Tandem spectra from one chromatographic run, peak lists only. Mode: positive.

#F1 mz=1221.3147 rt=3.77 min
'1212.608','33'
'1212.570','25'
'1211.585','45'
'1210.587','144'
'1048.546','27'
'624.662','29'
'624.146','23'
'623.178','69'
'622.183','178'
'621.180','519'
'616.787','35'
'611.159','30'
'603.161','24'
'563.168','22'
'466.102','38'
'465.102','82'
'305.054','37'
'304.053','166'
'303.051','999'
'287.052','31'
'273.224','24'
'147.067','32'

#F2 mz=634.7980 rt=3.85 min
'633.147','65'
'626.795','44'
'626.291','174'
'625.794','196'
'617.795','65'
'617.289','148'
'616.785','171'
'611.401','56'
'610.396','157'
'593.385','45'
'592.383','169'
'545.269','46'
'544.772','70'
'537.269','51'
'536.765','204'
'536.263','476'
'535.762','999'
'512.243','55'
'458.210','75'
'457.707','222'
'457.206','458'
'430.330','69'
'255.210','66'
'177.054','58'
'163.060','51'
'145.052','82'
'127.040','43'
'97.028','56'

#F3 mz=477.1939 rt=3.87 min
'477.194','340'
'475.327','41'
'434.210','262'
'433.205','999'
'392.199','54'
'391.192','351'
'373.182','135'
'314.138','48'
'257.138','142'
'230.147','45'
'229.141','259'
'178.061','40'
'109.100','39'

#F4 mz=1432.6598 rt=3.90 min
'1432.658','999'
'1430.644','41'
'1374.629','20'
'1373.636','53'
'1372.649','108'
'1210.575','9'
'1091.564','18'
'1090.530','25'
'1049.541','14'
'1048.531','23'
'1032.535','11'
'1031.534','18'
'1030.531','26'
'976.504','9'
'814.454','16'
'472.338','19'
'325.112','15'
'163.062','25'
'145.048','13'
'133.051','9'

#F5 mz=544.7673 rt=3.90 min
'544.766','75'
'537.264','30'
'536.764','153'
'536.264','702'
'535.761','999'
'527.756','34'
'527.256','68'
'526.755','69'
'479.139','32'
'458.209','69'
'457.706','269'
'457.206','434'
'449.346','30'
'448.342','129'
'435.277','28'
'431.339','61'
'430.332','170'
'273.221','53'
'255.211','92'
'163.060','49'
'163.036','39'
'161.133','78'
'147.117','30'
'145.048','72'
'127.039','45'
'121.064','33'
'97.028','42'
'91.040','44'

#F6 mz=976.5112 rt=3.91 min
'976.509','999'
'974.494','157'
'918.484','33'
'917.489','131'
'916.486','258'
'915.480','28'
'914.478','44'
'815.462','29'
'814.455','47'
'754.443','27'
'652.404','37'
'635.401','31'
'634.402','94'
'605.370','26'
'593.385','33'
'592.386','83'
'575.378','92'
'574.376','133'
'435.261','24'
'255.209','30'
'163.039','118'

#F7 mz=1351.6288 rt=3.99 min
'1301.617','20'
'1300.606','24'
'1274.625','34'
'1273.619','62'
'1272.610','289'
'1271.609','636'
'1270.749','24'
'1270.606','999'
'1270.443','16'
'1268.609','19'
'1252.600','13'
'1212.588','46'
'1211.592','114'
'1210.593','198'
'1109.555','20'
'1108.563','19'
'1091.535','20'
'1090.549','35'
'1049.536','18'
'1048.539','31'
'1032.540','26'
'1031.526','20'
'1030.527','50'
'490.369','12'
'472.330','14'
'412.320','38'
'273.222','22'
'163.060','27'

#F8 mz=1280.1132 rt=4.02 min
'1276.625','12'
'1275.628','15'
'1274.618','24'
'1273.616','94'
'1272.614','281'
'1271.611','676'
'1270.607','999'
'1213.601','17'
'1212.592','54'
'1211.591','145'
'1210.586','247'
'1108.556','17'
'1092.558','10'
'1091.549','25'
'1090.541','35'
'1049.531','15'
'1048.539','26'
'1031.527','21'
'1030.525','36'
'814.458','10'
'652.406','23'
'634.399','10'
'592.388','11'
'472.345','14'
'412.320','13'
'273.219','13'
'255.211','11'
'163.060','16'

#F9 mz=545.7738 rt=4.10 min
'537.267','75'
'536.764','237'
'536.262','497'
'535.761','999'
'528.761','25'
'528.265','67'
'527.762','93'
'527.256','27'
'526.757','40'
'512.243','38'
'458.712','23'
'458.209','100'
'457.708','275'
'457.206','587'
'449.346','26'
'448.342','44'
'435.276','25'
'432.346','23'
'431.335','51'
'430.332','81'
'414.336','23'
'273.222','36'
'255.211','68'
'161.133','96'
'145.050','47'
'127.040','21'
'115.040','28'
'85.029','22'

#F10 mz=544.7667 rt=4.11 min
'544.765','70'
'537.266','47'
'536.765','267'
'536.262','778'
'535.761','999'
'528.262','32'
'527.761','87'
'527.256','29'
'526.758','33'
'512.243','49'
'458.210','95'
'457.708','324'
'457.207','601'
'449.342','43'
'448.342','129'
'435.273','41'
'431.336','64'
'430.332','204'
'273.223','50'
'256.215','30'
'255.210','123'
'163.061','29'
'161.133','106'
'145.050','101'
'127.039','46'
'115.039','37'
'97.029','37'
'85.030','36'

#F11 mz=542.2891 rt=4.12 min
'537.274','29'
'536.766','112'
'536.263','385'
'535.761','999'
'527.759','48'
'527.251','23'
'526.757','46'
'512.243','36'
'479.136','20'
'458.208','42'
'457.707','182'
'457.206','539'
'449.347','36'
'448.339','118'
'435.275','38'
'431.333','49'
'430.333','129'
'273.220','50'
'255.211','110'
'163.061','33'
'161.133','101'
'147.117','22'
'145.049','77'
'127.039','34'
'121.065','25'
'115.039','27'
'97.029','40'
'85.029','36'

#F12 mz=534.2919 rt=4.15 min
'528.770','53'
'528.263','315'
'527.763','635'
'526.254','49'
'525.748','65'
'519.253','34'
'479.139','42'
'458.210','78'
'457.708','293'
'457.207','999'
'435.277','56'
'433.347','33'
'432.344','109'
'415.338','33'
'414.336','141'
'287.126','262'
'273.221','71'
'255.212','148'
'163.060','71'
'161.132','173'
'147.116','39'
'145.047','60'
'138.093','36'
'137.083','32'
'136.076','119'
'133.050','49'
'112.077','34'
'85.027','37'

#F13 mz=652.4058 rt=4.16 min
'652.403','637'
'650.390','481'
'634.394','102'
'633.386','64'
'632.382','123'
'594.392','67'
'593.387','386'
'592.383','870'
'591.372','300'
'590.370','999'
'575.371','77'
'574.376','158'
'573.366','77'
'572.358','209'
'545.345','102'
'544.339','57'
'543.334','171'
'435.274','133'
'430.337','68'
'273.220','65'
'255.211','285'
'254.199','55'
'253.196','191'
'178.121','58'
'165.090','90'
'161.134','58'
'147.115','58'
'121.065','84'

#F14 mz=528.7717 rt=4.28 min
'528.771','999'
'527.257','89'
'526.755','212'
'526.250','599'
'525.749','736'
'520.264','110'
'519.769','109'
'460.249','31'
'458.205','31'
'457.711','87'
'457.204','142'
'426.337','55'
'417.354','59'
'416.353','169'
'414.343','40'
'273.221','29'
'255.214','55'
'163.062','31'
'161.132','62'
'153.025','27'
'145.050','99'
'127.041','43'
'115.039','31'

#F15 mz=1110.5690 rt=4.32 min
'1108.543','117'
'1094.567','178'
'1093.563','514'
'1092.562','999'
'1074.538','75'
'1049.535','85'
'1048.521','82'
'1034.546','274'
'1033.533','398'
'1032.537','664'
'637.411','124'
'636.411','226'
'577.389','86'
'576.393','119'
'255.205','59'
'163.062','69'
'149.094','55'

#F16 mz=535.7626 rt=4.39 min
'529.268','46'
'528.766','120'
'528.264','228'
'527.764','583'
'527.253','43'
'526.756','77'
'519.254','30'
'479.139','27'
'458.209','144'
'457.708','361'
'457.206','999'
'435.273','61'
'432.346','81'
'415.338','31'
'414.339','122'
'273.223','64'
'255.211','123'
'163.060','34'
'161.132','173'
'149.097','26'
'147.117','43'
'145.049','72'
'140.107','56'
'133.102','25'
'133.050','24'
'127.039','39'
'97.030','27'
'85.029','30'

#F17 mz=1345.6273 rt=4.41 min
'1034.525','11'
'1033.523','19'
'901.479','13'
'871.466','14'
'739.427','20'
'709.417','11'
'580.391','11'
'579.386','30'
'578.377','52'
'577.374','143'
'457.158','11'
'419.351','13'
'418.340','28'
'417.334','128'
'416.325','279'
'415.321','999'
'413.305','23'
'401.341','13'
'399.326','17'
'397.309','10'
'325.112','33'
'295.103','64'
'273.223','29'
'259.081','15'
'163.060','36'
'145.049','19'
'133.050','16'

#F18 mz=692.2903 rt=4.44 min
'692.291','976'
'684.291','320'
'627.781','372'
'627.279','999'
'626.780','363'
'573.131','470'
'555.119','456'
'537.246','456'
'536.743','247'
'528.244','263'
'465.724','301'
'465.225','594'
'464.720','267'
'464.219','325'
'441.100','352'
'423.084','294'
'405.704','280'
'405.206','418'
'404.697','240'
'399.198','234'
'397.310','294'
'384.198','229'
'374.186','305'
'363.059','309'
'279.044','236'
'215.179','249'
'145.050','365'
'133.052','316'

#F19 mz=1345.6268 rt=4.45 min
'1033.527','18'
'901.466','16'
'739.428','20'
'709.411','12'
'599.412','19'
'579.385','57'
'578.377','55'
'577.373','107'
'419.351','28'
'418.339','42'
'417.334','139'
'416.326','292'
'415.322','999'
'413.304','18'
'402.343','18'
'401.342','60'
'399.325','17'
'383.326','15'
'325.115','48'
'296.107','15'
'295.103','65'
'273.223','57'
'271.210','12'
'259.079','16'
'163.060','58'
'145.050','30'
'133.051','15'
'115.040','26'

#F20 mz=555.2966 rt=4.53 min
'548.767','77'
'529.270','34'
'528.766','110'
'528.264','359'
'527.764','999'
'520.260','25'
'519.755','33'
'519.256','124'
'518.758','101'
'513.251','64'
'488.337','39'
'479.138','26'
'474.353','42'
'458.211','32'
'457.709','203'
'457.206','621'
'435.278','43'
'414.338','74'
'273.224','52'
'255.211','85'
'163.111','46'
'161.133','58'
'149.096','104'
'145.049','56'
'131.085','39'
'127.039','25'
'115.039','30'
'85.029','32'

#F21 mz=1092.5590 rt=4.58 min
'1092.562','999'
'1034.549','204'
'1033.542','603'
'1032.534','919'
'435.275','68'
'385.310','53'
'325.110','75'
'295.102','58'
'273.216','92'
'255.214','111'
'163.059','116'
'163.042','73'
'149.098','81'
'145.051','70'
'127.037','77'

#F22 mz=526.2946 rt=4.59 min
'519.769','999'
'457.704','724'
'457.204','639'
'416.357','801'
'255.208','368'
'147.118','376'
'145.051','554'

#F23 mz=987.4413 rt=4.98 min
'987.440','999'
'985.424','12'
'984.936','20'
'984.435','14'
'502.713','18'
'502.210','28'
'347.262','14'
'273.219','17'
'145.053','13'

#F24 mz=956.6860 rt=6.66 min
'522.255','32'
'479.298','58'
'478.297','194'
'338.279','198'
'337.274','999'

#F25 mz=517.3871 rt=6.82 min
'517.386','21'
'502.328','38'
'337.275','34'
'258.110','34'
'185.077','40'
'184.073','999'
'125.000','67'
'105.112','10'
'104.108','181'
'86.098','36'

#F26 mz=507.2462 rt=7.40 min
'507.246','999'
'479.195','23'
'461.204','105'
'325.212','40'
'227.009','87'
'170.979','427'
'124.939','150'

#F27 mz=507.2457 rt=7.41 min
'507.245','999'
'479.219','33'
'462.211','51'
'461.201','142'
'325.209','60'
'227.009','104'
'170.980','528'
'124.938','150'

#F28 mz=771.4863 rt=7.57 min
'771.486','999'

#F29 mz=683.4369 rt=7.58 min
'683.434','999'
'507.248','31'

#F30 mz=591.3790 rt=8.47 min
'591.379','999'
'589.568','54'
'589.429','200'
'588.554','193'
'483.383','117'
'466.375','152'
'465.374','283'
'167.009','93'
'148.997','472'

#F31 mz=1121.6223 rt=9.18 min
'1121.621','999'
'216.929','31'

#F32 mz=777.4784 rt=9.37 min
'777.474','999'
'774.499','42'
'452.360','49'
'347.099','134'
'331.103','78'
'203.048','39'
'184.074','565'
'148.998','36'

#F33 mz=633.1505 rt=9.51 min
'633.150','999'
'357.067','46'

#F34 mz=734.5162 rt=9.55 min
'734.517','999'
'732.556','39'
'337.266','40'
'306.286','32'
'184.074','163'

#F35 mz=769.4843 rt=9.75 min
'769.484','999'
'645.554','27'
'520.303','27'
'519.295','102'
'492.264','73'
'491.258','164'
'489.232','41'
'467.253','29'
'195.001','49'
'184.075','52'
'170.980','21'

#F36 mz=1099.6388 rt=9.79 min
'1099.642','999'
'935.576','70'
'769.472','51'

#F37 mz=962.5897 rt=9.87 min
'962.589','999'
'799.542','15'
'684.361','26'
'683.360','72'
'682.351','13'
'681.348','47'

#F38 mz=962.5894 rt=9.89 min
'962.589','999'
'799.532','17'
'684.366','22'
'683.361','88'
'682.348','24'
'681.347','85'

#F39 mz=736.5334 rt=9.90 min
'736.533','999'
'482.310','7'

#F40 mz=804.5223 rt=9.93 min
'758.518','37'
'745.467','33'
'743.456','20'
'739.548','19'
'738.541','123'
'737.536','482'
'736.534','999'

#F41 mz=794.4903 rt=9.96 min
'739.542','26'
'738.541','119'
'737.537','465'
'736.533','999'

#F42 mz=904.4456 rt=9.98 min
'773.508','72'
'769.475','58'
'761.486','49'
'738.516','134'
'737.534','546'
'736.534','999'

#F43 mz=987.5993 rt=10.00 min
'987.599','999'
'761.488','19'
'709.378','31'
'682.358','25'
'681.339','74'

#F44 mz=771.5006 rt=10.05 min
'771.500','999'
'769.478','403'
'631.575','38'
'519.290','68'
'493.275','78'
'491.263','79'
'489.235','113'
'467.245','63'
'325.214','110'
'226.950','44'
'195.003','112'
'184.074','70'

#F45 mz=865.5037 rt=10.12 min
'820.505','41'
'819.492','27'
'800.523','34'
'799.519','140'
'798.520','567'
'797.517','999'
'560.290','18'
'559.284','41'
'521.299','12'
'520.299','39'
'519.292','109'
'335.257','25'
'323.195','10'

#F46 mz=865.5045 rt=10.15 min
'862.739','12'
'820.502','13'
'819.500','27'
'800.525','13'
'799.521','150'
'798.520','597'
'797.516','999'
'560.292','12'
'559.286','49'
'520.294','42'
'519.293','94'
'335.255','14'
'323.197','22'
'299.076','15'

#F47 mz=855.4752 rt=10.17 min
'800.525','34'
'799.523','108'
'798.521','525'
'798.319','28'
'797.518','999'
'797.420','38'
'720.542','63'
'575.506','46'
'520.285','54'
'519.292','49'
'283.023','165'

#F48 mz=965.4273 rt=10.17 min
'963.601','999'
'799.516','96'
'798.516','372'
'797.519','829'
'683.393','40'
'519.292','52'

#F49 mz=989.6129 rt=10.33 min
'989.618','999'
'683.369','28'

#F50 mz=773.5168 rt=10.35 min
'773.517','999'
'771.488','32'
'770.490','33'
'769.475','8'
'719.472','8'
'651.460','22'
'573.482','8'
'521.307','12'
'520.296','30'
'519.295','79'
'497.303','8'
'496.294','17'
'495.293','90'
'494.282','9'
'493.278','22'
'489.231','11'
'468.254','8'
'335.260','17'
'325.208','12'
'317.885','10'
'311.262','13'
'195.004','10'
'185.044','10'
'184.073','67'

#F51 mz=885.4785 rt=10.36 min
'885.476','999'
'773.515','81'
'743.461','64'
'607.258','79'
'605.234','71'

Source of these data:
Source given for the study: food metagenome
MS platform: maXis
Method: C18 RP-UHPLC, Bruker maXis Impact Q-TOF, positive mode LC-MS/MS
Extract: ethanol
Material: food and beverage
Dataset: Global Foodomics dataset 3500
MassIVE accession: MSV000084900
